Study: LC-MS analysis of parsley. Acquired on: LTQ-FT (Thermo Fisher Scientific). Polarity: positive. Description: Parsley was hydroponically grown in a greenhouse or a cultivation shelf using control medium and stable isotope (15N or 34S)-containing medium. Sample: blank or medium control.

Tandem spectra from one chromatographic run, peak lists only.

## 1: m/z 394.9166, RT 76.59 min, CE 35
m/z: 377.4026, 337.2930, 374.4326, 348.2121, 300.7935
I: 999, 66, 66, 57, 47

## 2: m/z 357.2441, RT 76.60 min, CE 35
m/z: 339.3844, 245.3032, 315.9413, 263.2627, 321.2420
I: 999, 80, 58, 49, 46

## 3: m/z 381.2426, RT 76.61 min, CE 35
m/z: 363.3003, 339.7825
I: 999, 56

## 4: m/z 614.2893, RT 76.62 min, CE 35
m/z: 595.6949, 596.7425, 525.5710, 598.1733, 567.7183, 542.6304, 582.4457, 492.4477, 395.4420, 577.6092
I: 999, 700, 483, 455, 406, 383, 321, 287, 270, 268

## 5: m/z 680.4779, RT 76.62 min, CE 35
m/z: 662.2451, 634.1769, 671.1218, 663.0781, 644.6367, 672.2693, 664.6475, 657.7923, 667.2301, 639.4503
I: 999, 699, 450, 395, 393, 342, 336, 326, 274, 243

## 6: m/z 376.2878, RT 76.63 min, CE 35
m/z: 359.0704, 357.8033, 352.6906, 341.2071, 334.8573, 179.0535, 313.1738, 153.1337, 304.7675, 292.7056
I: 999, 850, 571, 557, 191, 137, 120, 119, 115, 105

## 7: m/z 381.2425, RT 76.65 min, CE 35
m/z: 363.2844
I: 999

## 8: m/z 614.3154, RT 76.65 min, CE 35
m/z: 395.3394, 596.2220, 604.5932, 360.2596, 251.2772, 582.6717, 593.2571, 409.4187, 554.7914, 309.3314
I: 999, 919, 446, 412, 378, 330, 302, 297, 273, 250

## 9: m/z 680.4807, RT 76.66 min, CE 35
m/z: 662.4111, 644.5110, 575.4814, 536.7734, 619.7197, 654.2972, 617.2846, 643.6220, 668.2642, 566.3784
I: 999, 444, 420, 381, 283, 272, 252, 208, 207, 205

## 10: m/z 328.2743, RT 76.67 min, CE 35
m/z: 252.0352, 282.0923, 292.2173, 214.1172, 228.0327, 286.9639, 227.0096, 311.2769, 233.9213, 154.8611
I: 999, 483, 440, 418, 378, 371, 333, 250, 234, 201

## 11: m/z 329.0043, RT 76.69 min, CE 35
m/z: 252.9143, 310.2620, 250.9065, 311.2972, 174.9937, 177.0613, 98.9475, 228.1550, 287.8642, 249.1150
I: 999, 926, 642, 317, 203, 147, 67, 67, 50, 43

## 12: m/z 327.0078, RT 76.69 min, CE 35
m/z: 309.1967, 250.9943, 174.8899, 270.2313, 213.2228, 249.2279, 291.2990, 154.9810
I: 999, 466, 95, 80, 74, 71, 60, 46

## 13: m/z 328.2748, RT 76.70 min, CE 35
m/z: 310.2487, 252.0073, 282.2247, 250.2553, 251.0818, 287.0051, 214.0701
I: 999, 116, 92, 81, 61, 51, 49

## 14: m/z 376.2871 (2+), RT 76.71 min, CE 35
m/z: 359.1171, 358.2088, 341.4305, 340.2189, 367.1369, 335.0878, 331.2163, 313.3979, 332.2018, 354.8084
I: 999, 803, 786, 352, 317, 266, 251, 237, 213, 154

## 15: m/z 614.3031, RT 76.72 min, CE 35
m/z: 595.7764, 582.0684, 568.6031, 596.5718, 521.5720, 453.4623, 467.1579, 602.4356, 567.6989, 603.7066
I: 999, 406, 400, 391, 302, 274, 265, 263, 260, 246

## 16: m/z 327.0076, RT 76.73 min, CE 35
m/z: 309.1713, 250.9871, 174.9607, 227.0757, 213.0266, 249.1864, 291.2173, 270.1829, 269.2413, 281.1324
I: 999, 510, 128, 77, 71, 70, 61, 59, 53, 47

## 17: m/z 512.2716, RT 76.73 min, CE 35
m/z: 475.9937, 503.1583, 323.0631, 398.2041, 491.5427, 500.8497, 208.9922, 452.5537, 468.1545, 286.6908
I: 999, 534, 523, 505, 505, 450, 447, 403, 399, 384

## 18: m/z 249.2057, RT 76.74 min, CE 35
m/z: 173.0884, 114.9850, 117.0235, 231.1932, 208.0142, 175.0822, 207.1763
I: 999, 272, 184, 156, 79, 43, 40

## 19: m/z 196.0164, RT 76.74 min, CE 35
m/z: 154.9750, 137.9971, 184.2325, 177.2280, 139.0855, 178.0766, 151.9439, 132.9667, 135.1426, 121.1446
I: 999, 671, 263, 179, 105, 85, 68, 53, 49, 49

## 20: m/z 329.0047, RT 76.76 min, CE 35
m/z: 252.9686, 310.2801, 251.0292, 311.2728, 174.8481, 176.9576, 98.9189, 297.2995
I: 999, 644, 502, 228, 202, 98, 49, 45

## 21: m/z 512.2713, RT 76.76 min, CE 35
m/z: 312.3713, 493.8510, 485.8572, 255.2078, 502.9352, 324.2462, 390.9258, 469.3400, 463.2410, 489.3315
I: 999, 339, 311, 305, 285, 183, 157, 153, 149, 134

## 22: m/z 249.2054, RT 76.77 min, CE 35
m/z: 173.0380, 115.0223, 231.2588, 208.1590, 116.9934, 174.9277, 220.9808, 101.0179, 179.1772
I: 999, 191, 184, 91, 63, 58, 55, 49, 43

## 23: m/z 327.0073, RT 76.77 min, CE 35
m/z: 309.1756, 250.8978, 174.8209, 270.2528, 249.2487, 129.0639, 213.1272, 227.2136, 291.2441, 155.0339
I: 999, 619, 115, 71, 71, 58, 58, 50, 44, 42

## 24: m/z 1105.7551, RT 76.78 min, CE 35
m/z: 1083.0059, 1073.5571, 971.5826, 1095.1581, 989.5083, 505.4857, 905.8335, 1019.2948, 1047.1222, 704.3872
I: 999, 735, 381, 295, 236, 231, 196, 176, 153, 113

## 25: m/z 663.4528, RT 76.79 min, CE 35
m/z: 607.4377, 551.3184, 495.3889
I: 999, 502, 63

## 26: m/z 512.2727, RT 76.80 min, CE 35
m/z: 312.3550, 493.5270, 494.3896, 454.5090, 502.8998, 470.7677, 473.5461, 495.3176, 497.0760, 456.1296
I: 999, 804, 594, 442, 411, 402, 401, 317, 291, 280

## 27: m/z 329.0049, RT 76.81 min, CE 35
m/z: 252.9177, 310.2263, 250.8589, 174.8806, 311.1974, 176.9426, 282.3369, 98.9796, 287.9703
I: 999, 608, 599, 219, 201, 94, 55, 54, 42

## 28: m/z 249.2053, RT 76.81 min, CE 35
m/z: 172.9706, 114.9176, 231.0333, 174.8212, 208.0109, 117.0994, 191.1840, 203.1739, 221.1720, 100.9711
I: 999, 341, 203, 103, 98, 84, 68, 64, 53, 51

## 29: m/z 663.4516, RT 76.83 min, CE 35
m/z: 607.3866, 551.3726, 495.4496
I: 999, 496, 68

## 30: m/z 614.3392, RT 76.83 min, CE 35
m/z: 395.3367, 596.5467, 469.5163, 595.6667, 396.3444, 554.4538, 597.4804, 568.3032, 590.6714, 555.4844
I: 999, 916, 839, 639, 631, 542, 423, 414, 397, 394

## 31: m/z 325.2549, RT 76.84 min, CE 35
m/z: 269.1664, 307.2271, 268.1669, 247.2338
I: 999, 292, 277, 88

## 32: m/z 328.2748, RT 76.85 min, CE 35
m/z: 310.1557, 252.0231, 250.8872, 282.2258, 300.0735, 250.2649, 228.1494
I: 999, 191, 80, 76, 58, 51, 50

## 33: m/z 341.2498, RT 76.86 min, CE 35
m/z: 323.2733, 135.0969
I: 999, 41

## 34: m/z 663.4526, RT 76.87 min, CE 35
m/z: 607.3494, 551.3101, 495.5111
I: 999, 560, 71

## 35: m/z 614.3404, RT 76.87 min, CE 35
m/z: 596.3240, 595.6224, 605.0896, 597.2172, 395.4280, 553.5168, 550.3035, 335.2262, 483.3860, 369.3488
I: 999, 396, 369, 270, 251, 169, 164, 145, 145, 136

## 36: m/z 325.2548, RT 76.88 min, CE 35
m/z: 269.1505, 307.3293, 268.1901, 247.2974
I: 999, 322, 261, 85

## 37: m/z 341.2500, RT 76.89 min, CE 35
m/z: 323.2552, 247.2409, 135.0426
I: 999, 58, 47

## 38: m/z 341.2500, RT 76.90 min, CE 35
m/z: 325.3115, 307.2626
I: 999, 42

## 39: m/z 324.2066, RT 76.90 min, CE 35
m/z: 268.1255, 212.1245
I: 999, 40

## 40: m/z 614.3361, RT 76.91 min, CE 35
m/z: 596.3503, 483.3397, 568.4346, 595.3742, 590.8364, 597.4739, 335.3259, 578.3084, 553.9656, 575.2153
I: 999, 464, 440, 411, 379, 363, 326, 322, 300, 291

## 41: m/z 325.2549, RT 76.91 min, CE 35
m/z: 269.2422, 268.1580, 307.2453, 247.2847, 279.2357, 171.0858
I: 999, 348, 335, 139, 46, 45

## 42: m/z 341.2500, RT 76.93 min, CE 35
m/z: 323.2832, 247.3103, 135.0322
I: 999, 53, 41

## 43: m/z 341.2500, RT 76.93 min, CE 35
m/z: 325.2905
I: 999

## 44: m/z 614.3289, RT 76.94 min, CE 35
m/z: 596.5049, 595.6198, 567.8911, 598.1633, 395.3147, 581.8513, 483.3091, 556.3531, 585.8209, 558.4882
I: 999, 998, 576, 337, 277, 224, 205, 189, 179, 174

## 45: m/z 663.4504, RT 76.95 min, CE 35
m/z: 608.4274, 607.3054, 552.3857, 551.2670, 645.9972, 647.1904
I: 999, 681, 653, 356, 119, 54

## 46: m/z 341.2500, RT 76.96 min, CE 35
m/z: 325.1701
I: 999

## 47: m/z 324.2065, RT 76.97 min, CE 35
m/z: 268.1913
I: 999

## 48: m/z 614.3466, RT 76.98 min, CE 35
m/z: 595.9845, 567.7720, 568.4701, 597.0289, 592.9789, 528.7692, 577.4243, 449.2745, 383.9415, 519.4955
I: 999, 323, 290, 232, 181, 161, 146, 132, 132, 122

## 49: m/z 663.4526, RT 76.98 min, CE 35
m/z: 608.5002, 607.3752, 552.4550, 551.3052, 646.0144, 496.4033, 495.4622
I: 999, 889, 451, 411, 79, 71, 62

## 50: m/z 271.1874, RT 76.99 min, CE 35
m/z: 253.1323, 243.0863, 229.9902, 147.0287, 228.9070, 142.9583, 97.0523, 193.1448, 95.0513, 77.0668
I: 999, 95, 88, 86, 79, 75, 68, 65, 63, 42

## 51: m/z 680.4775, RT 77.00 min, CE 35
m/z: 661.6807, 662.5724, 620.2726, 636.3250, 296.9425, 634.3850, 592.0815, 640.7134, 671.2845, 553.0743
I: 999, 823, 383, 362, 326, 317, 315, 295, 289, 277

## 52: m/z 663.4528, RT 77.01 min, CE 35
m/z: 607.4011, 608.4795, 551.3129, 552.3750, 495.4401, 496.4573
I: 999, 975, 647, 630, 122, 102

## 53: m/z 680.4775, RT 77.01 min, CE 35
m/z: 663.3817, 672.5253, 596.6462, 638.9362, 654.4254, 658.1160, 667.3504, 615.0280, 635.0191, 645.9496
I: 999, 190, 186, 159, 141, 121, 120, 112, 89, 84

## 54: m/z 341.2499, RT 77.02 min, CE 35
m/z: 324.2486, 323.2805, 135.1761, 175.0308, 147.0346
I: 999, 799, 63, 48, 40

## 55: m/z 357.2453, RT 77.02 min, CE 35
m/z: 339.3281, 263.2001, 314.0801, 340.1971
I: 999, 74, 51, 45

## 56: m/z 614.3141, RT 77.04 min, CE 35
m/z: 595.5388, 596.4688, 335.4083, 586.6602, 449.3053, 355.1377, 414.7397, 429.9240, 358.6730, 395.7546
I: 999, 729, 261, 167, 156, 155, 117, 113, 96, 95

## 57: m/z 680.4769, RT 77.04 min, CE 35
m/z: 661.7700, 662.6479, 634.1440, 661.1196, 665.0899, 652.4860, 656.3882, 604.8875, 653.5947, 644.9625
I: 999, 959, 876, 858, 692, 638, 634, 452, 447, 398

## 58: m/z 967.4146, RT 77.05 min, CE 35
m/z: 939.8106, 929.4959, 842.8907, 948.7632, 856.2805, 800.4428, 949.4878, 659.6614, 882.5432, 780.1731
I: 999, 995, 935, 810, 754, 737, 653, 622, 561, 514

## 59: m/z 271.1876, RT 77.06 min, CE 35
m/z: 253.1507, 171.2079, 157.0195, 243.1980, 197.1344, 129.0910, 230.0234, 142.9820, 165.0694, 110.9976
I: 999, 91, 84, 81, 76, 65, 64, 63, 61, 53

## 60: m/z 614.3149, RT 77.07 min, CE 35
m/z: 596.2730, 595.3688, 578.4052, 606.2415, 586.8707, 395.3146, 522.0865, 553.0963, 235.2769, 483.7689
I: 999, 960, 198, 195, 168, 146, 124, 111, 110, 107
